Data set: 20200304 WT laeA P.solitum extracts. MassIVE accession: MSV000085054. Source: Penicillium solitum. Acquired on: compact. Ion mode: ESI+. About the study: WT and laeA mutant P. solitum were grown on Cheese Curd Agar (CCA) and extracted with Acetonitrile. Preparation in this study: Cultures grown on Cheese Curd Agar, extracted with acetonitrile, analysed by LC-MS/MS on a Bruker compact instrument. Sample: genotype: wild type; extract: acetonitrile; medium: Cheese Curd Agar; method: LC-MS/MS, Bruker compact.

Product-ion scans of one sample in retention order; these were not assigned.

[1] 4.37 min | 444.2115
vs, above 50% of base peak:
130.0506, 147.0768, 181.0969, 217.1404, 261.1177, 340.1290, 425.2323
s, 20-50%:
101.0705, 116.0728, 118.0909, 129.1033, 185.0558, 209.0930, 226.0797, 244.0947, 244.1282, 298.1511, 320.1541, 341.1370, 358.1347, 425.2750, 429.3210

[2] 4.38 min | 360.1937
vs, above 50% of base peak:
116.0689, 120.0802
s, 20-50%:
213.1248, 217.1374
m, 5-20%:
98.0625, 110.0687, 121.0835, 129.0986, 131.9278, 143.1077, 148.0773, 212.1399, 213.1474, 215.8996, 226.8424, 255.0013, 263.1477, 265.1208, 286.1927, 289.0584, 306.9928, 353.2213

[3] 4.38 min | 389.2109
vs, above 50% of base peak:
110.0719, 120.0805
s, 20-50%:
127.0869, 155.0804, 271.1031
m, 5-20%:
103.0544, 111.0742, 128.0691, 156.0800, 183.1504, 253.1010, 272.1071, 337.2271
w, below 5%:
121.0836, 136.0784, 138.0631, 165.0540, 211.1460, 228.1680, 240.1660, 252.1340, 377.2312

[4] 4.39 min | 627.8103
vs, above 50% of base peak:
147.0778, 261.1189
s, 20-50%:
129.1040, 214.1263, 244.0895, 262.1277, 417.2039
m, 5-20%:
130.0603, 157.0910, 203.0985, 229.1151, 272.1391, 343.1741, 450.4586, 469.2322, 497.2365, 498.2308, 527.8221, 531.3004, 537.3666, 539.9211, 564.3203

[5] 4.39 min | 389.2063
vs, above 50% of base peak:
120.0813, 271.1037, 318.1597
s, 20-50%:
110.0716, 155.0824
m, 5-20%:
121.0901, 127.0855, 128.0707, 136.0767, 183.1507, 211.1415, 217.1334, 245.1300, 252.1317, 272.1120, 318.6615, 337.2245, 365.2242, 384.1910
w, below 5%:
156.0798, 253.0972, 377.2309

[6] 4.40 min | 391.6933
vs, above 50% of base peak:
120.0808, 271.1023, 318.1596
s, 20-50%:
110.0708, 318.6602
m, 5-20%:
121.0831, 127.0879, 155.0806, 183.1474, 217.1320, 252.1349, 272.1068, 319.1661, 337.2263, 365.2191
w, below 5%:
111.0721, 136.0753, 241.1251, 245.1277, 366.2225, 377.2351, 384.1871

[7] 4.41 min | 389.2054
vs, above 50% of base peak:
120.0810, 271.1038, 318.1601
s, 20-50%:
110.0728, 155.0807, 318.6610
m, 5-20%:
121.0832, 127.0873, 128.0704, 136.0749, 217.1343, 241.1222, 247.1077, 252.1365, 253.0912, 272.1093, 337.2240, 365.2177, 377.2267
w, below 5%:
156.0792, 169.1366, 211.1446

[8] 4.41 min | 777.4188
vs, above 50% of base peak:
678.3373, 777.4086
s, 20-50%:
169.1344, 197.1256, 269.1413, 310.1275, 310.2092, 382.2036, 468.3022, 661.3970, 679.3907
m, 5-20%:
268.1607, 292.1338, 351.1984, 369.2076, 450.2085, 450.2605, 451.1747, 467.0678, 596.3107, 678.4248, 686.4204

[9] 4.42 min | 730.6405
vs, above 50% of base peak:
147.0747
s, 20-50%:
101.0690, 130.0555, 260.1584
m, 5-20%:
102.0767, 120.0797, 129.1025, 130.1103, 213.0866, 215.1423, 243.1319, 245.0797, 312.1507, 356.1079, 367.1867, 371.2196, 457.1739, 508.0417, 567.6700, 571.7043, 603.2574, 662.9540

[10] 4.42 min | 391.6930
vs, above 50% of base peak:
120.0807, 271.1031, 318.1592
s, 20-50%:
110.0714
m, 5-20%:
121.0836, 127.0864, 128.0700, 155.0810, 183.1519, 217.1350, 241.1239, 252.1365, 253.0947, 272.1045, 318.6606, 337.2237, 365.2189, 377.2291
w, below 5%:
138.0653, 245.1279, 319.1620, 366.2162

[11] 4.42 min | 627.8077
vs, above 50% of base peak:
261.1188
s, 20-50%:
147.0752, 157.0981, 244.0925, 417.2085, 497.2405, 530.3043
m, 5-20%:
129.0993, 130.0526, 133.0581, 216.0985, 226.0790, 227.0748, 262.1223, 271.1393, 289.1553, 368.2082, 399.2055, 400.1967, 419.7094, 449.2131, 618.8149

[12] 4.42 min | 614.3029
vs, above 50% of base peak:
132.1027, 259.0931
s, 20-50%:
173.0784, 201.1276, 227.1141, 229.1195, 231.0941, 240.1391, 242.1837, 247.1272, 326.1603, 341.1763, 399.1577, 470.0905, 512.2444, 530.2469, 545.8308, 556.2758, 597.2423
m, 5-20%:
426.0238, 497.2780, 569.5392
